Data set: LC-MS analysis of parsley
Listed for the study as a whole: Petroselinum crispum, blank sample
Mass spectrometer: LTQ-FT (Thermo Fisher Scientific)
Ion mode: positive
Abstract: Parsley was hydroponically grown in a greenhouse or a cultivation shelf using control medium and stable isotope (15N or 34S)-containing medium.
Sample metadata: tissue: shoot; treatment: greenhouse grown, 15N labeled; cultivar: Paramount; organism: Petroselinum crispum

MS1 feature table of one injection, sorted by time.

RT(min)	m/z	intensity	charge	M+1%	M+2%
102.50	580.3395	3.4e4	-	-	-
102.50	553.2968	3.0e4	-	-	-
102.53	581.5871	6.0e4	-	-	-
102.53	598.2644	3.8e4	-	-	-
102.53	736.6708	3.5e4	-	-	-
102.55	617.3707	1.0e5	-	-	-
102.55	632.4073	7.4e4	1	26	-
102.55	597.2870	3.2e4	1	35	-
102.55	618.3548	2.8e4	-	-	-
102.55	601.2673	2.4e4	-	-	-
102.58	487.2769	1.2e5	1	17	-
102.58	577.3595	1.1e5	1	27	7
102.58	559.3175	8.0e4	1	19	11
102.58	526.2281	5.6e4	-	-	-
102.58	650.0374	5.0e4	-	-	-
102.58	397.2263	4.3e4	-	-	-
102.58	115.2708	4.3e4	-	-	-
102.58	480.4663	4.0e4	-	-	-
102.58	659.3827	3.7e4	-	-	-
102.58	736.7054	3.5e4	-	-	-
102.58	1105.0442	3.1e4	-	-	-
102.61	581.2823	8.3e4	1	28	-
102.61	590.3422	5.2e4	1	26	-
102.61	581.6251	4.8e4	-	-	-
102.61	581.2670	4.6e4	1	19	-
102.61	590.3254	3.7e4	-	-	-
102.61	597.2885	3.4e4	1	32	-
102.61	480.4751	3.2e4	-	-	-
102.64	597.2551	1.1e5	1	24	-
102.64	526.2217	5.0e4	-	-	-
102.64	597.2392	4.8e4	1	21	16
102.67	986.5991	5.4e4	1	57	22
102.69	611.2451	7.1e4	1	39	-
102.69	526.2479	2.9e4	-	-	-
102.72	866.5452	7.6e4	1	52	19
102.72	352.3215	3.1e4	-	-	-
102.72	822.5402	3.1e4	1	59	-
102.74	581.5750	4.0e4	-	-	-
102.79	561.3503	1.2e5	-	-	-
102.79	581.5936	4.9e4	-	-	-
102.79	526.2067	4.7e4	-	-	-
102.79	613.9027	3.9e4	-	-	-
102.79	554.2367	2.8e4	-	-	-
102.82	942.5722	8.6e4	1	70	20
102.82	963.5022	4.9e4	1	54	31
102.82	537.2448	4.7e4	1	14	-
102.82	650.0168	4.5e4	-	-	-
102.82	526.2028	4.4e4	-	-	-
102.82	553.2170	4.2e4	1	19	19
102.82	426.2396	4.1e4	1	31	-
102.82	690.6427	3.6e4	-	-	-
102.82	736.6839	3.5e4	-	-	-
102.82	552.5145	3.0e4	-	-	-
102.82	547.3234	2.9e4	-	-	-
102.82	850.0210	2.4e4	-	-	-
102.82	442.0145	2.4e4	-	-	-
102.84	588.3797	1.1e5	-	-	-
102.84	443.2503	1.1e5	1	19	-
102.84	599.3595	9.1e4	1	27	-
102.84	535.3112	7.5e4	1	46	10
102.84	615.3545	5.1e4	-	-	-
102.84	581.5996	5.1e4	-	-	-
102.84	650.0274	4.8e4	-	-	-
102.84	602.3408	4.7e4	1	31	-
102.84	526.2147	4.6e4	-	-	-
102.84	480.4548	3.6e4	-	-	-
102.84	552.5209	3.1e4	-	-	-
102.84	106.4651	3.1e4	-	-	-
102.84	602.3240	2.5e4	-	-	-
102.87	573.3436	1.2e5	1	26	-
102.87	585.3435	8.7e4	1	29	-
102.87	533.3304	6.9e4	1	13	-
102.87	526.1939	3.3e4	-	-	-
102.87	581.5843	3.2e4	-	-	-
102.87	353.1995	3.1e4	-	-	-
102.87	106.4652	3.0e4	-	-	-
102.87	532.3384	2.8e4	1	34	33
102.90	546.3185	6.1e4	-	-	-
102.90	613.9147	3.9e4	-	-	-
102.90	546.3039	3.6e4	-	-	-
102.90	532.3348	3.5e4	1	37	27
102.93	1381.2559	3.3e4	-	-	-
102.93	1105.0184	2.8e4	-	-	-
102.96	526.2245	2.8e4	-	-	-
102.96	592.4015	2.5e4	-	-	-
102.99	920.4766	2.9e4	-	-	-
103.02	1003.6108	1.1e5	1	73	28
103.02	536.3746	8.5e4	1	30	-
103.02	473.3060	7.0e4	1	43	-
103.02	998.6560	3.6e4	1	95	-
103.02	397.2379	3.0e4	-	-	-
103.02	549.3702	2.8e4	1	39	-
103.02	379.2273	2.7e4	1	33	-
103.02	578.3856	2.6e4	1	37	-
103.07	919.4739	5.1e4	-	-	-
103.07	503.3020	3.8e4	-	-	-
103.10	491.2843	2.7e4	-	-	-
103.13	488.3021	1.1e5	1	5	58
103.16	544.3531	1.1e5	1	23	9
103.16	399.2236	8.0e4	1	14	-
